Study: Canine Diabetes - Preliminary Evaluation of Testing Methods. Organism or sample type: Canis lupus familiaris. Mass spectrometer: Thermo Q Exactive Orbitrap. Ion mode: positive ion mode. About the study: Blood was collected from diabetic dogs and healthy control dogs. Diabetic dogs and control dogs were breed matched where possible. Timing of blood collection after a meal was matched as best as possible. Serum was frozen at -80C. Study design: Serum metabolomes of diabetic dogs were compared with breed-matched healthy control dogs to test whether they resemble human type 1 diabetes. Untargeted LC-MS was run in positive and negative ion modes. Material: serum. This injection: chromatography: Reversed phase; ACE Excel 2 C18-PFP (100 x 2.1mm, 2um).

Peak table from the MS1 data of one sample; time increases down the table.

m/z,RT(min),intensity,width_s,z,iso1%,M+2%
464.3127,13.87,5.1e5,4,1,26,-
81.5204,13.88,1.1e6,5,-,-,-
89.0081,13.88,5.2e5,1,-,-,-
74.0600,13.89,3.6e5,27,-,-,-
89.0081,13.89,5.2e5,1,-,-,-
389.1106,13.89,2.9e5,3,1,36,23
445.2551,13.89,2.2e5,3,-,-,-
411.0926,13.89,2.1e5,3,1,40,20
89.5066,13.90,1.0e6,3,-,-,-
209.1531,13.90,5.8e5,2,1,13,-
92.5031,13.91,2.2e5,3,-,-,-
181.9879,13.92,3.7e5,63,-,-,-
377.1611,13.92,1.8e5,2,1,28,36
140.0679,13.92,4.3e5,25,1,4,-
285.2205,13.92,2.0e5,2,1,24,-
212.1188,13.92,1.7e5,2,-,-,-
89.5066,13.94,1.1e6,2,-,-,-
508.3751,13.94,5.3e5,4,-,-,-
81.5204,13.95,1.1e6,6,-,-,-
89.0081,13.95,5.6e5,4,-,-,-
509.3785,13.96,1.7e5,4,-,-,-
89.0081,13.97,6.2e5,1,-,-,-
91.0084,13.98,2.6e5,4,-,-,-
98.0136,13.98,1.1e6,172,-,-,-
89.0081,14.00,5.5e5,2,-,-,-
548.3698,14.00,4.0e5,3,-,-,-
130.5215,14.00,7.8e5,63,-,-,-
110.9888,14.01,2.5e5,7,-,-,-
111.0534,14.02,1.8e5,1,-,-,-
81.5204,14.03,9.8e5,10,-,-,-
156.9903,14.03,3.5e5,303,-,-,-
89.0081,14.04,6.0e5,1,-,-,-
91.0084,14.04,3.0e5,6,-,-,-
113.5179,14.05,3.8e5,65,-,-,-
92.5031,14.08,2.5e5,13,-,-,-
91.0083,14.09,2.4e5,1,-,-,-
84.0637,14.10,4.8e5,2,-,-,-
371.2757,14.12,1.9e5,3,1,22,-
366.3206,14.12,4.0e5,3,1,23,-
249.1842,14.12,7.2e5,3,1,20,-
349.2936,14.12,1.8e5,2,1,22,-
418.7476,14.13,1.8e5,60,-,-,-
89.0081,14.13,5.9e5,1,-,-,-
363.2188,14.15,3.2e5,3,1,22,-
111.0532,14.15,1.8e5,2,-,-,-
322.2367,14.18,1.9e5,3,-,-,-
89.5066,14.18,9.5e5,1,-,-,-
322.2942,14.18,4.8e5,3,1,24,-
305.2676,14.18,2.7e5,3,1,24,-
109.0225,14.19,5.9e5,1,-,-,-
327.2496,14.19,3.6e5,2,1,26,-
277.1791,14.19,1.1e6,2,1,18,-
203.1055,14.19,3.6e5,2,-,-,-
202.6092,14.19,3.4e5,5,-,-,-
84.0637,14.19,5.8e5,13,-,-,-
89.5066,14.20,9.0e5,1,-,-,-
109.0225,14.20,5.3e5,1,-,-,-
372.3098,14.21,4.7e5,3,1,25,-
213.1843,14.22,1.7e5,4,-,-,-
89.5066,14.23,1.0e6,2,-,-,-
89.0081,14.23,5.3e5,2,-,-,-
91.0084,14.23,3.1e5,13,-,-,-
92.5031,14.23,2.6e5,5,-,-,-
228.2679,14.23,2.1e5,4,1,20,-
283.2622,14.25,1.8e5,3,1,20,-
89.5066,14.27,1.0e6,2,-,-,-
482.3232,14.27,4.3e5,3,1,28,6
109.0225,14.28,6.3e5,6,-,-,-
89.0081,14.28,5.8e5,3,-,-,-
233.1893,14.28,1.1e6,2,1,17,-
218.1534,14.28,1.1e6,2,1,15,-
251.1998,14.28,4.5e5,2,1,16,-
110.9909,14.28,2.1e5,2,-,-,-
111.5188,14.28,6.4e5,3,-,-,-
261.2417,14.28,2.4e5,2,1,15,-
92.5031,14.29,2.5e5,5,-,-,-
219.1737,14.30,5.5e5,2,1,17,-
81.5204,14.30,7.3e5,2,-,-,-
89.0081,14.30,5.3e5,1,-,-,-
269.2468,14.32,2.3e5,3,-,-,-
89.0081,14.33,5.4e5,3,-,-,-
283.2624,14.33,3.5e5,3,1,17,-
89.5066,14.34,8.9e5,3,-,-,-
81.5204,14.34,6.4e5,7,-,-,-
109.0225,14.34,5.5e5,14,-,-,-
458.3465,14.36,1.8e5,4,-,-,-
89.0081,14.37,5.4e5,2,-,-,-
103.0501,14.38,2.5e5,441,-,-,-
91.0083,14.39,3.0e5,2,-,-,-
111.0529,14.39,2.0e5,2,-,-,-
110.9893,14.40,2.7e5,6,-,-,-
89.5066,14.40,8.2e5,2,-,-,-
328.3199,14.41,1.9e5,2,1,23,-
89.0081,14.41,5.3e5,2,-,-,-
414.3203,14.42,2.7e5,4,1,24,-
92.5032,14.42,2.3e5,7,-,-,-
89.5066,14.43,7.3e5,1,-,-,-
546.3518,14.44,5.6e5,4,1,32,-
312.1595,14.44,3.9e5,4,2,36,-
310.1617,14.44,2.4e5,4,-,-,-
283.2624,14.44,4.7e5,2,1,22,-
331.6745,14.44,3.9e5,4,2,33,-
311.1613,14.44,8.9e5,4,2,35,-
210.1273,14.44,5.7e5,2,1,16,-
81.5204,14.45,5.4e5,1,-,-,-
91.0080,14.45,2.8e5,1,-,-,-
89.5066,14.46,8.1e5,3,-,-,-
89.0081,14.46,5.1e5,2,-,-,-
81.5204,14.47,4.7e5,2,-,-,-
310.6502,14.47,2.9e5,3,-,-,-
91.0083,14.47,2.7e5,2,-,-,-
290.1378,14.48,1.7e5,3,2,29,-
92.5031,14.48,2.3e5,3,-,-,-
370.2942,14.49,2.3e5,4,1,34,-
703.5728,14.49,2.0e5,91,-,-,-
89.0081,14.50,4.9e5,2,-,-,-
89.5066,14.51,8.0e5,2,-,-,-
419.7472,14.51,4.1e5,42,-,-,-
277.1791,14.52,8.1e5,2,1,18,-
262.1430,14.52,3.2e5,2,1,17,-
92.5032,14.53,2.4e5,4,-,-,-
420.7460,14.53,2.2e5,38,-,-,-
110.9898,14.54,2.7e5,8,-,-,-
89.5066,14.54,7.6e5,3,-,-,-
89.0081,14.54,5.6e5,3,-,-,-
365.1347,14.54,2.9e5,6,-,-,-
91.0084,14.55,2.8e5,6,-,-,-
109.0225,14.56,4.7e5,3,-,-,-
81.5204,14.56,4.4e5,3,-,-,-
221.1530,14.56,1.7e5,2,-,-,-
468.3893,14.56,1.8e5,2,1,30,-
283.2624,14.57,3.5e5,3,1,23,-
804.5498,14.58,5.7e5,43,1,46,-
339.1567,14.58,4.8e5,2,1,21,38
92.5031,14.58,2.0e5,2,-,-,-
343.1530,14.58,3.4e5,6,1,23,-
120.0554,14.58,1.7e5,12,-,-,-
163.0749,14.59,4.9e5,6,1,13,-
360.1795,14.59,1.8e5,6,1,19,-
89.5066,14.60,6.5e5,4,-,-,-
109.0224,14.60,4.3e5,7,-,-,-
85.0760,14.60,3.1e5,1,-,-,-
104.1068,14.61,9.0e5,7,-,-,-
526.4297,14.61,1.9e5,7,1,39,-
281.6614,14.62,2.2e5,6,2,44,-
330.6750,14.62,1.8e5,6,-,-,-
84.0575,14.62,1.7e5,7,-,-,-
309.6627,14.62,5.6e5,5,-,-,-
552.3292,14.63,1.1e6,4,1,54,14
312.1590,14.63,9.3e5,6,-,-,-
814.5145,14.63,1.7e5,4,1,54,-
543.3434,14.63,1.7e5,4,-,-,-
551.3320,14.63,1.9e5,4,2,60,-
120.0253,14.63,8.8e5,7,-,-,-
321.1647,14.63,6.0e5,4,2,35,-
302.1751,14.63,4.8e5,6,2,34,-
332.6724,14.64,1.0e6,5,2,43,-
310.1615,14.64,9.7e5,5,2,36,-
552.8316,14.64,6.4e5,4,1,48,11
312.6602,14.64,3.3e5,6,2,53,-
814.0109,14.64,1.9e5,3,1,73,-
311.6628,14.65,7.6e5,6,-,-,-
424.3620,14.65,2.7e5,2,1,21,-
92.5031,14.65,1.8e5,3,-,-,-
81.5203,14.66,3.3e5,1,-,-,-
85.0759,14.67,2.3e5,1,-,-,-
89.5066,14.68,6.0e5,1,-,-,-
91.0083,14.68,2.7e5,4,-,-,-
482.4038,14.69,5.0e5,6,1,27,-
468.3433,14.69,1.8e5,3,-,-,-
81.5204,14.70,3.5e5,2,-,-,-
91.0083,14.70,2.8e5,2,-,-,-
90.5258,14.71,4.9e5,8,-,-,-
313.1426,14.71,3.6e5,2,1,18,-
209.0690,14.71,2.6e5,2,2,25,-
205.0855,14.72,8.9e5,2,1,14,-
229.5823,14.72,3.4e5,3,2,29,-
92.5032,14.72,2.4e5,4,-,-,-
380.3360,14.73,4.7e5,2,1,24,-
466.3283,14.73,1.1e6,3,1,26,-
550.3853,14.73,4.3e5,4,1,37,7
385.2914,14.73,2.2e5,2,1,17,-
228.2316,14.73,2.4e5,4,1,18,-
89.5066,14.74,6.9e5,5,-,-,-
109.0225,14.74,3.9e5,3,-,-,-
438.3780,14.76,9.6e5,5,1,25,5
89.0081,14.76,5.0e5,5,-,-,-
443.3333,14.77,3.4e5,7,1,31,-
110.9898,14.77,2.7e5,12,-,-,-
256.2991,14.77,3.2e5,9,-,-,-
111.0378,14.77,4.4e5,2,-,-,-
92.5031,14.78,2.6e5,7,-,-,-
81.5204,14.78,3.7e5,7,-,-,-
111.0529,14.79,2.1e5,2,-,-,-
90.5258,14.79,4.7e5,10,-,-,-
89.0081,14.80,5.2e5,3,-,-,-
85.0760,14.80,4.9e5,2,-,-,-
89.5066,14.80,6.7e5,3,-,-,-
420.7461,14.80,2.3e5,37,-,-,-
113.0705,14.80,1.8e5,1,-,-,-
